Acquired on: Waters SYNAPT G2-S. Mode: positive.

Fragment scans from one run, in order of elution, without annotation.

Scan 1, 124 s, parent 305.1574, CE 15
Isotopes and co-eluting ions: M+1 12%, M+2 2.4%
strong (>30%): 305.1573
weak (<5%): 69.0713 85.0291 97.0640 116.0179 125.0589 195.1187 209.8732 227.8854 272.9466 293.9757

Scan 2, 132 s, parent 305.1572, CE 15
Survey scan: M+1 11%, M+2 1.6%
strong (>30%): 305.1568
weak (<5%): 157.9164 207.8747 209.8720

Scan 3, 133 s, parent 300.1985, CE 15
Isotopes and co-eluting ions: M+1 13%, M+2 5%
strong (>30%): 72.0099 72.0802 100.0737 109.0788 110.0715 115.0378 124.0398 128.9858 135.0118 142.1217 144.9711 151.0192 159.0797 169.9308 183.9327 187.0853 187.1034 187.9084 189.8656 193.1408 195.0883 195.0985 198.1058 199.2475 201.1535 202.1070 209.8701 217.1243 220.9428 223.8988 225.0050 227.1378 228.1457 240.1024 258.0899 283.1028

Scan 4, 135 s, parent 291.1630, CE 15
strong (>30%): 103.0558 120.0802 127.0319 173.9701 185.9864 193.0661 204.1220 206.0692 216.1220 217.0666 233.0587 284.1851
medium (5-30%): 60.0569 87.0455 97.0496 98.0598 98.9770 152.9520 156.0019 172.0011 176.0602 176.0660 188.2116 192.9802 204.1390 206.0749 216.8356 221.1304 232.0853 245.0411 265.0888 275.1772 276.0006 277.1543 278.0836 278.9327

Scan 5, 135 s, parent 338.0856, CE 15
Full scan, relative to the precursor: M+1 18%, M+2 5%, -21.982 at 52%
strong (>30%): 70.0641 79.0524 86.0970 95.0688 110.0692 111.9806 116.0480 120.0827 123.0780 130.0678 131.0467 134.0915 136.9742 142.9990 150.9711 155.8354 176.0719 185.8349 188.8637 191.0036 203.9198 213.9507 215.1452 222.9112 223.8412 228.9707 235.9637 240.0165 252.9895 261.1841 273.1086 278.9273 283.0284 301.1660 322.8755 325.8683

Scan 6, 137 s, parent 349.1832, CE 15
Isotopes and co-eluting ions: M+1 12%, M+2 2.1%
strong (>30%): 349.1830

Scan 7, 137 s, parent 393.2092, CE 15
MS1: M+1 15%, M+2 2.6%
strong (>30%): 393.2089

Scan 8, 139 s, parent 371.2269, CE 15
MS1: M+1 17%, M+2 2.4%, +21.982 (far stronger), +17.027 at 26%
strong (>30%): 83.0597 112.1134 124.9008 126.0036 126.0537 130.0479 145.0553 145.9089 158.0972 163.0862 170.0232 171.0485 171.1166 179.0028 186.9718 187.0861 190.0445 192.9874 220.0495 238.8708 244.7937 245.0449 246.9355 268.0614 274.7948 281.1021 288.8527 296.8039 299.1936 300.1445 311.7969 322.0366 329.0274 353.1539 355.0950 363.0562

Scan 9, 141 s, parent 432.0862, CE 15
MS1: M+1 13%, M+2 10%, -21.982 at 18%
strong (>30%): 432.0880
medium (5-30%): 86.0961 124.9350 126.9831 128.9948 130.0835 133.0878 137.0068 143.1199 165.0475 174.0086 181.0632 186.8628 189.8904 193.0551 193.0593 196.0738 212.0526 217.2633 241.0611 244.0164 253.9612 260.0221 261.0343 263.0253 264.1462 267.0427 281.0720 291.9790 305.8860 338.0935 352.0556 355.8006 375.0699 391.0709 417.0991

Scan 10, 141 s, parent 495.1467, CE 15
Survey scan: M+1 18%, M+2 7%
strong (>30%): 479.2463 495.1442
medium (5-30%): 70.0659 71.0683 145.0163 169.9948 208.8582 219.0514 239.0841 245.0185 254.1280 260.2013 280.1640 288.0473 292.0594 316.2623 319.8834 331.1660 359.1023 381.1138 385.2079 400.7939 402.8068 405.2043 425.7748 453.2000 479.8869 482.2177 485.6953
weak (<5%): 131.0092 211.9268 231.0444 322.0797 359.1922 454.2080 474.1970

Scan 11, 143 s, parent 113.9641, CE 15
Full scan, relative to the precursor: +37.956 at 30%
strong (>30%): 59.8351

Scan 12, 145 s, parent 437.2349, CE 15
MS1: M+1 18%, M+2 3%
strong (>30%): 437.2346
weak (<5%): 266.7321

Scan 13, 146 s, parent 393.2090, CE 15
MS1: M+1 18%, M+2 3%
strong (>30%): 393.2117
medium (5-30%): 60.0794 261.9912 331.1619 379.0725
weak (<5%): 76.8755 82.9112 91.0558 93.0576 120.0792 120.0845 170.9051 175.9910 200.0835 211.1068 216.9998 221.9958 222.9404 223.0236 227.9417 229.1482 241.1143 263.1034 270.0628 271.7848 282.1357 295.0721 307.0798 312.1779 333.8188 336.1493 337.7651 348.1569 351.8353 384.1192 385.0448

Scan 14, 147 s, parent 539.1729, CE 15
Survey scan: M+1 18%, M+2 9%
strong (>30%): 523.2724 539.1727
medium (5-30%): 102.0940 170.0595 186.0772 345.1418 349.1912 362.7883 411.7399 419.2123 419.2248 444.1475 523.2573 523.2834 524.2711
weak (<5%): 70.0678 100.9921 131.0143 190.0424 204.0580 204.8380 219.1557 228.1092 277.0183 339.9034 354.4208 391.2279 416.4925 423.6942 471.0753 471.9773 487.3172 491.1896 500.9788 501.3318 513.8174

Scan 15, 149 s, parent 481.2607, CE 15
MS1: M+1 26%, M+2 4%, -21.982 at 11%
strong (>30%): 481.2612

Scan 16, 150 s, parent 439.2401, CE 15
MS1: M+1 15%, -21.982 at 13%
strong (>30%): 439.2397
weak (<5%): 379.2345

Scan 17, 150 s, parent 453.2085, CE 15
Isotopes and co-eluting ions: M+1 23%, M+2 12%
strong (>30%): 453.2032 453.2152
medium (5-30%): 84.0445 166.0904 173.2148 223.1011 230.9548 233.0677 327.1322 368.2321 397.2360 435.2173
weak (<5%): 120.0779 132.9053 148.9131 164.0361 191.9838 194.9126 195.9835 210.0887 228.0014 228.8358 231.0477 261.1287 262.1033 263.0396 275.9483 276.0222 284.1252 316.8364 328.2187 331.0613 354.7657 396.7243 426.2629 434.2425

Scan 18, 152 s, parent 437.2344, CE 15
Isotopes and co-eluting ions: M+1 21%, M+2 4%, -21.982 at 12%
strong (>30%): 437.2332
weak (<5%): 70.9468 126.0944 141.0061 145.1024 182.0262 184.9809 194.2324 198.1012 209.0013 209.9150 246.8784 250.9507 260.7448 261.9490 264.0316 273.7990 281.1844 291.9091 298.2007 301.1813 323.3404 345.3855 349.9044 350.1948 357.8888 376.7517 382.1685 384.0762 389.0780 409.4195 413.3273 418.1483 421.1428 426.0953 427.1169

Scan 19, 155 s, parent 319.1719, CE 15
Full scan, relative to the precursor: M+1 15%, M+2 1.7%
strong (>30%): 100.9744 113.0727 119.0880 132.9047 150.9181 155.0743 166.0316 166.0638 170.9921 187.0346 191.1095 205.1283 216.0634 220.9518 242.8836 249.8288 263.8874 275.2378 288.0991 319.1725
medium (5-30%): 83.0859 87.9065 117.0677 121.9275 127.8655 141.9747 151.9287 152.0473 152.9007 162.0561 163.8738 184.0900 216.8344 234.9190 244.1299 263.8353

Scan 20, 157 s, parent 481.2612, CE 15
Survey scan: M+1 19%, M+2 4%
strong (>30%): 481.2614

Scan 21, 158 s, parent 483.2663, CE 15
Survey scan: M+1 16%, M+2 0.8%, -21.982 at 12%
strong (>30%): 482.2640 483.2676

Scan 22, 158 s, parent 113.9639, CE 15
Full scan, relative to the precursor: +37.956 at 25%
strong (>30%): 64.2343 70.1016 73.8064 101.0029

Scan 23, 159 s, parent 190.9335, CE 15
strong (>30%): 93.0351 107.0493 108.0513 112.1148 114.9371 132.9047 139.0534 148.0710 160.0736 175.0943
medium (5-30%): 54.9413 107.0456 125.9517 135.0950 145.0870

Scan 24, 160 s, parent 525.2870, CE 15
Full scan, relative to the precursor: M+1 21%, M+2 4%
strong (>30%): 525.2869

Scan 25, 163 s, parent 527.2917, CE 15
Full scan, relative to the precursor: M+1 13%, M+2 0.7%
strong (>30%): 527.2919
weak (<5%): 67.9638 120.0820 121.9725 171.0164 185.0432 216.9256 282.0921 290.1170 307.8194 311.3874 323.8018 340.0568 350.7691 354.1351 382.4203 392.8168 397.2494 426.8006 428.3279 436.6921 438.2401 494.2807 495.1544 495.8357

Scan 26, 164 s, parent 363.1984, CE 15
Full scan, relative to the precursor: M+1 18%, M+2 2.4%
strong (>30%): 72.0814 81.9622 98.0615 105.1100 111.8903 117.0685 133.0781 139.8696 139.9342 144.0490 159.0862 166.9821 171.0767 171.1166 174.1486 176.0025 183.0714 185.0419 188.9313 194.1750 197.0004 202.1069 203.0479 209.8700 233.0685 239.1773 240.0029 240.1835 248.8280 250.0892 297.0809 307.8614 311.0022 349.1802 349.7901 363.2027

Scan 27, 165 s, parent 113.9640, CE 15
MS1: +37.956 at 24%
strong (>30%): 54.0274 54.9981 61.0170 76.0778 79.9340 88.0465 99.9109 102.0234 108.0993 110.0435
medium (5-30%): 53.9832 74.0545 87.0790

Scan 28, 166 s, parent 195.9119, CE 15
strong (>30%): 76.0289 107.9516 120.9932 122.9495 138.0681 145.1680 146.0798 152.1281 154.1185 156.8842 165.9212 181.0632

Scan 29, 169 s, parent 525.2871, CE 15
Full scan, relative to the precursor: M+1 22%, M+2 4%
strong (>30%): 525.2872

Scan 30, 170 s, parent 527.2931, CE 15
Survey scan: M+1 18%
strong (>30%): 123.0431 223.9180 294.1992 527.2893
medium (5-30%): 70.0658 114.0928 154.9878 173.1033 185.1645 214.0478 221.0361 262.9349 275.7437 279.9438 283.9298 287.7953 292.0896 297.1978 301.0811 309.9327 317.1452 321.1879 327.0013 333.2054 336.1626 344.1718 355.0306 408.1095 412.6591 416.1677 426.3708 436.7422 452.1619 464.1798 488.7051 497.1249

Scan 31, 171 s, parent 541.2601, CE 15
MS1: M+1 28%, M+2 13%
strong (>30%): 70.0652 87.0996 129.1026 148.9352 159.1155 183.1188 195.0208 202.1118 223.0610 243.1175 269.9185 329.1550 341.1175 342.8676 350.8786 369.2118 413.4221 425.3173 440.7881 447.9427 457.7709 466.7751 482.2644 482.6916 483.2617 483.2755 500.7142 513.7132 516.8544 523.2737
medium (5-30%): 212.9397 268.8847 421.7315 436.1706 445.1432 503.0723

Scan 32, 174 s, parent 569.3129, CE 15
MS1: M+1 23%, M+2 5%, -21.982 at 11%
strong (>30%): 569.3130

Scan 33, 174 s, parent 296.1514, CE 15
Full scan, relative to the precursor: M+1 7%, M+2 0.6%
strong (>30%): 84.9590 91.0557 111.0940 115.9416 118.9207 123.9962 125.8674 132.0650 136.0230 143.0884 150.0006 152.9064 160.9706 165.0677 171.8556 200.8350 200.8625 204.8535 208.9408 209.8763 214.9152 215.9770 216.9876 219.1054 220.8453 222.8464 229.8818 242.9469 254.1967 259.0632 265.3281 266.8675 271.7356 275.9802

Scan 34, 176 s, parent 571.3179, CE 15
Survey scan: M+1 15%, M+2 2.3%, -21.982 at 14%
strong (>30%): 571.3169
weak (<5%): 86.0959 217.0050 344.7423 349.2361 385.2704 447.7281 455.2836 514.3309 514.7867 515.3358 530.8496

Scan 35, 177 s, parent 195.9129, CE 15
strong (>30%): 75.9367 113.9641 171.9109
medium (5-30%): 70.0769 72.9376 87.9126 116.9278 117.9559 120.9541 123.9447 125.0378 127.8305 128.0636 138.1355 150.8313 172.9944 173.9760 188.9568 192.0943

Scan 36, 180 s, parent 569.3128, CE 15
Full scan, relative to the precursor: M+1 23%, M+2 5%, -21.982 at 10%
strong (>30%): 569.3126

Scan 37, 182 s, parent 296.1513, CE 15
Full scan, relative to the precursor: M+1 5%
strong (>30%): 67.0551 83.9738 93.0701 105.0713 119.0516 125.9767 126.9707 132.9041 136.8678 144.8947 148.9208 149.9055 155.0881 156.0651 158.9267 166.0064 168.1720 169.1011 186.0106 187.0718 192.8699 194.9084 197.0894 198.8484 201.0463 207.2266 214.0094 214.8723 216.9427 226.0865 235.0312 236.9037 250.1951 264.8059 267.1225 284.0679

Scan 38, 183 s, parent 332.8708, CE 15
strong (>30%): 102.0919 143.0739 157.0814 202.1133 216.0749 216.1228 217.8407 218.8422 235.8293 242.1378 250.8358 267.8410 268.8447
medium (5-30%): 91.0576 118.9230 124.9709 132.9030 140.8982 145.0519 147.9950 155.9909 156.9808 164.9772 164.9885 180.1416 183.0305 199.8286 199.8367 207.8362 210.1613 219.8453 232.8296 237.9314 240.8532 249.8308 250.1520

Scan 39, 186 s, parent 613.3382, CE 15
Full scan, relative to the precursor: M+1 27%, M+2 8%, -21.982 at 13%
strong (>30%): 613.3395

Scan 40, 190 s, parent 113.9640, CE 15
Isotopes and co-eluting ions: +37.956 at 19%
strong (>30%): 91.4900
medium (5-30%): 72.9999
